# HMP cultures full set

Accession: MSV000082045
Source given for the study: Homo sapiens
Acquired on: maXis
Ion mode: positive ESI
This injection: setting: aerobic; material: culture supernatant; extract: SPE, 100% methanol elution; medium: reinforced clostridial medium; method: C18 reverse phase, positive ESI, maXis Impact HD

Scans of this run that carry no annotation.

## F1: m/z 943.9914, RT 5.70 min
mz,intensity
312.846,9
350.958,8
358.831,8
368.782,11
384.863,18
398.827,8
548.716,10
733.839,9
891.060,14
943.982,100

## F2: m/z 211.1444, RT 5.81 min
mz,intensity
114.090,11
138.130,8
154.046,10
155.105,8
158.922,9
174.983,12
179.079,8
187.964,8
201.068,11
211.146,100

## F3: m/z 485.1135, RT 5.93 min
mz,intensity
177.998,10
225.043,9
237.210,8
282.110,9
301.053,7
306.841,9
309.119,8
403.962,10
405.021,8
485.115,100

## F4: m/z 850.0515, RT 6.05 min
mz,intensity
227.930,10
233.966,8
248.873,9
303.091,9
451.954,11
655.968,11
675.984,13
808.000,100
808.996,17
850.052,21

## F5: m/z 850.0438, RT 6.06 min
mz,intensity
227.928,11
245.935,12
246.924,9
319.936,7
339.947,7
563.967,8
675.981,12
807.997,100
809.007,26
850.047,25

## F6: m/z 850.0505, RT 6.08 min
mz,intensity
227.923,11
245.937,14
246.923,10
248.917,19
299.920,10
359.948,10
472.999,8
808.002,100
809.005,25
850.051,15

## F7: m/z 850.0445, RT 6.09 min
mz,intensity
175.993,8
225.937,9
245.936,13
246.918,11
319.934,13
529.120,8
672.768,7
675.973,21
808.002,100
808.993,19

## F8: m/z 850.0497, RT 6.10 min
mz,intensity
232.919,7
234.964,6
244.926,11
250.903,8
280.999,6
326.911,7
675.979,10
808.004,100
808.999,27
850.052,12

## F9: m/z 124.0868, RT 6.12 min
mz,intensity
83.060,10
84.044,4
99.943,4
106.072,5
107.059,8
112.949,4
115.937,4
115.961,4
116.970,5
124.088,100

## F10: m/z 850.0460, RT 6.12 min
mz,intensity
245.931,7
359.945,5
460.002,8
484.678,5
543.966,8
656.005,6
675.981,11
808.004,100
809.010,18
850.046,21

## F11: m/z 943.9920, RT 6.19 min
mz,intensity
235.917,7
254.118,7
487.782,9
501.238,8
561.113,7
589.888,11
614.143,9
649.160,8
904.148,8
943.989,100

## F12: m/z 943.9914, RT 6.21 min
mz,intensity
116.930,10
185.052,11
195.024,10
337.041,10
393.225,10
408.726,9
860.723,11
901.899,9
942.277,11
944.003,100

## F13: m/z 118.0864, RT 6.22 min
mz,intensity
110.986,8
118.087,100

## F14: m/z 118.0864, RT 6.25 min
mz,intensity
76.930,11
118.085,100

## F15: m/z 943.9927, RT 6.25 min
mz,intensity
148.885,14
269.116,11
298.900,10
319.003,10
432.936,16
469.931,14
578.710,11
622.935,11
715.624,11
943.995,100

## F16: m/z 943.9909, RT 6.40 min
mz,intensity
145.006,9
204.006,12
330.136,14
441.260,15
456.710,14
669.654,9
672.811,15
687.715,12
705.855,9
943.979,100

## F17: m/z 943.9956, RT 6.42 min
mz,intensity
245.043,12
419.251,7
470.000,6
594.686,6
674.374,6
681.820,6
698.907,6
787.956,7
941.017,6
943.985,100

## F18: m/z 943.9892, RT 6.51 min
mz,intensity
126.053,12
137.131,12
240.144,16
392.764,14
429.086,16
443.010,17
482.709,12
503.699,11
886.024,12
943.984,100

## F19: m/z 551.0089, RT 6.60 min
mz,intensity
115.964,26
117.958,19
309.980,19
431.503,31
472.489,18
480.987,22
527.991,100
528.986,41
537.004,21
545.966,27

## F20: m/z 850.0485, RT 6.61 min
mz,intensity
175.989,7
227.932,6
420.022,6
655.979,5
675.976,9
693.993,9
793.823,6
808.001,100
809.009,17
850.047,12

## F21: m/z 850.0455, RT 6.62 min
mz,intensity
145.920,9
216.959,11
245.934,10
319.940,8
543.966,9
675.978,9
808.000,100
808.103,8
809.005,14
850.033,10

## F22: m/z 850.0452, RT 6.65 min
mz,intensity
146.969,6
175.986,7
228.912,7
250.909,7
299.935,7
451.965,7
807.997,100
808.087,9
809.007,27
850.056,13

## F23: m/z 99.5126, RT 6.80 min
mz,intensity
74.934,4
79.000,21
87.005,15
88.005,51
89.001,5
90.948,4
93.000,5
94.943,5
97.010,100
98.006,20

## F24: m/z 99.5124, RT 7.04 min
mz,intensity
78.999,19
83.048,6
87.009,10
88.006,54
89.001,24
97.009,100
98.009,10

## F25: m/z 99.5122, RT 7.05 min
mz,intensity
78.999,43
80.997,11
82.062,14
83.998,11
88.004,60
88.995,11
93.003,14
97.010,100
97.029,13
98.010,11

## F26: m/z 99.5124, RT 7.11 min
mz,intensity
78.999,9
88.004,100
89.004,8
90.949,8
91.994,12
92.948,8
96.011,19
97.009,58
98.011,8

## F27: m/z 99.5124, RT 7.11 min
mz,intensity
88.005,44
88.021,17
88.124,12
89.007,30
91.005,16
93.999,6
97.010,100
98.003,33

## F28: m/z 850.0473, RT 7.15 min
mz,intensity
175.999,9
225.930,10
246.923,14
247.929,9
299.926,11
423.668,8
675.986,12
808.002,100
809.013,19
850.041,10

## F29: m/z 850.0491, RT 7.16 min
mz,intensity
245.934,17
247.929,12
299.920,15
371.100,15
655.976,14
675.992,28
807.999,100
809.011,19
810.001,15
850.051,25

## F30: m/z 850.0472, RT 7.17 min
mz,intensity
147.960,5
164.958,5
227.930,6
228.914,9
243.931,6
248.914,10
451.952,9
675.988,11
808.002,100
809.006,21

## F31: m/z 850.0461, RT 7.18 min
mz,intensity
172.001,7
212.915,10
216.974,6
228.920,6
245.935,6
365.248,8
559.899,6
675.976,11
808.002,100
809.003,15

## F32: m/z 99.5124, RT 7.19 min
mz,intensity
77.994,7
79.000,16
82.064,7
87.001,9
88.005,100
89.002,8
96.994,8
97.010,22
98.009,28

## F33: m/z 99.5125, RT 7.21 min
mz,intensity
78.999,8
81.955,4
83.998,10
88.005,20
89.004,6
97.009,100
98.009,31

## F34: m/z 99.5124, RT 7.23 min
mz,intensity
74.938,6
78.998,10
83.050,5
83.997,14
84.996,7
88.004,54
89.001,26
93.000,6
97.011,100

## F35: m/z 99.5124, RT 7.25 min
mz,intensity
78.999,22
83.989,7
88.005,100
89.003,8
92.948,7
93.000,10
97.010,48
98.006,18

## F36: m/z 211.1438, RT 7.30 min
mz,intensity
111.119,13
151.038,16
152.063,9
154.072,8
166.125,9
167.152,11
168.132,12
183.156,9
196.100,8
211.146,100

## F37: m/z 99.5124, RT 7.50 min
mz,intensity
79.000,37
79.994,17
83.997,26
88.003,100
89.002,11
97.010,74
98.007,28

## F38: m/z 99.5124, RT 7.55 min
mz,intensity
79.000,43
79.997,12
80.978,14
83.998,20
88.004,100
89.000,7
92.954,9
97.009,100
97.111,15

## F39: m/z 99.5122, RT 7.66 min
mz,intensity
78.998,8
79.998,11
83.996,7
84.995,6
88.003,100
89.001,46
97.010,77
98.008,12

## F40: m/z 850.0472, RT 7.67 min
mz,intensity
245.938,6
270.930,5
299.941,10
359.944,8
405.241,5
543.947,6
563.964,6
675.972,20
808.003,100
809.007,12

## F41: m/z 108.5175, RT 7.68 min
mz,intensity
77.501,41
79.002,100
98.015,19

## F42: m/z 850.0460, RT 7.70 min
mz,intensity
155.984,7
175.983,8
203.057,9
227.928,13
245.931,12
543.946,7
563.971,7
675.982,16
808.002,100
808.997,16

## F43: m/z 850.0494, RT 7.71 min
mz,intensity
162.947,6
212.916,8
227.917,12
319.930,6
431.952,8
675.975,7
807.911,6
807.999,100
809.005,12
850.042,13

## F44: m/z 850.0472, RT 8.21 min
mz,intensity
227.924,6
243.948,4
248.916,5
324.927,4
388.979,4
431.951,6
675.977,8
808.001,100
809.008,15
850.053,11

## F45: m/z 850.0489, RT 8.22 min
mz,intensity
173.994,5
175.986,5
227.926,11
245.938,9
431.949,5
695.989,6
808.004,100
808.098,5
808.997,9
850.038,15

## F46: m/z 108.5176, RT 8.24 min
mz,intensity
88.005,83
97.008,100
98.008,97
98.952,52

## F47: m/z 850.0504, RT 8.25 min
mz,intensity
175.985,10
210.919,7
245.938,8
284.815,10
543.944,7
563.958,9
675.977,18
808.000,100
809.012,21
850.044,9

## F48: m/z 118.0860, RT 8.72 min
mz,intensity
88.002,10
118.087,100

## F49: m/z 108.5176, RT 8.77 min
mz,intensity
87.004,100
99.946,57

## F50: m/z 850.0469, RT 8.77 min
mz,intensity
184.883,6
228.911,5
245.936,13
246.925,9
543.959,7
565.978,5
675.979,13
808.001,100
809.006,18
850.055,6

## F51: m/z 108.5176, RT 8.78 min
mz,intensity
84.007,64
89.002,100

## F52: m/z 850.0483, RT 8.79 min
mz,intensity
227.930,6
236.953,7
245.935,15
319.938,7
543.963,8
655.970,6
675.997,9
807.999,100
809.012,25
850.036,7

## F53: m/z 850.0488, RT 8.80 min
mz,intensity
228.913,5
245.935,7
246.923,7
247.937,8
543.961,7
675.981,8
808.002,100
809.006,18
810.008,6
850.045,11

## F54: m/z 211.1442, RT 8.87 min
mz,intensity
86.098,43
98.069,14
116.985,9
125.053,11
126.073,12
138.126,15
155.976,12
170.186,10
183.154,14
211.141,100

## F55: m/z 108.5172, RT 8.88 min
mz,intensity
80.045,89
88.004,100

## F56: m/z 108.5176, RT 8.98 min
mz,intensity
108.057,28
108.079,100

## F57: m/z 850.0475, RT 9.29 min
mz,intensity
175.986,8
227.924,7
246.931,6
471.956,5
523.957,6
563.966,7
675.989,18
676.977,5
808.006,100
809.003,24

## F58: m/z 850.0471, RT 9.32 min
mz,intensity
245.939,11
246.922,9
247.930,7
451.946,7
543.961,9
655.969,17
675.978,13
807.997,100
808.994,9
850.045,5

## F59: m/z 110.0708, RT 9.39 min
mz,intensity
74.939,3
78.998,7
87.985,4
88.006,24
92.992,3
97.008,28
98.002,10
100.015,7
106.015,7
110.069,100

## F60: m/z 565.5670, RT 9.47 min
mz,intensity
281.294,27
282.281,93
283.282,23
299.306,60
300.311,14
309.326,20
310.309,84
311.313,20
327.336,25
565.571,100

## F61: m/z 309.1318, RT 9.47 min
mz,intensity
96.056,12
111.119,11
119.085,13
136.112,11
196.101,12
198.227,10
205.125,8
261.137,10
307.190,11
309.135,100

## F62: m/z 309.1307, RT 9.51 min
mz,intensity
83.084,13
123.077,14
142.907,11
156.134,10
196.135,18
236.077,14
255.095,13
268.302,13
290.168,11
309.127,100

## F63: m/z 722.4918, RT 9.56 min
mz,intensity
327.077,14
383.136,15
439.204,20
495.268,40
607.393,17
608.382,10
663.456,76
664.461,19
685.438,100
686.436,29

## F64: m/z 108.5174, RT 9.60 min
mz,intensity
87.001,88
88.004,100

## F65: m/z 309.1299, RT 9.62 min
mz,intensity
81.031,10
140.071,11
140.972,10
225.112,9
237.105,9
243.073,14
251.129,10
266.294,10
307.185,9
309.134,100

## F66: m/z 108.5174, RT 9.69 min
mz,intensity
99.514,100

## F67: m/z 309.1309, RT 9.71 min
mz,intensity
111.115,15
123.031,10
125.131,11
179.056,9
226.111,13
250.214,11
251.092,10
268.301,14
292.179,11
309.132,100

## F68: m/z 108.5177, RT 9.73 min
mz,intensity
81.043,100
92.050,80
95.060,68

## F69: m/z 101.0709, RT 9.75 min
mz,intensity
79.995,8
101.071,100

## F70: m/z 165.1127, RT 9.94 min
mz,intensity
80.948,3
83.062,14
93.055,3
107.061,5
123.090,14
124.087,49
125.082,20
148.089,28
149.081,4
165.111,100
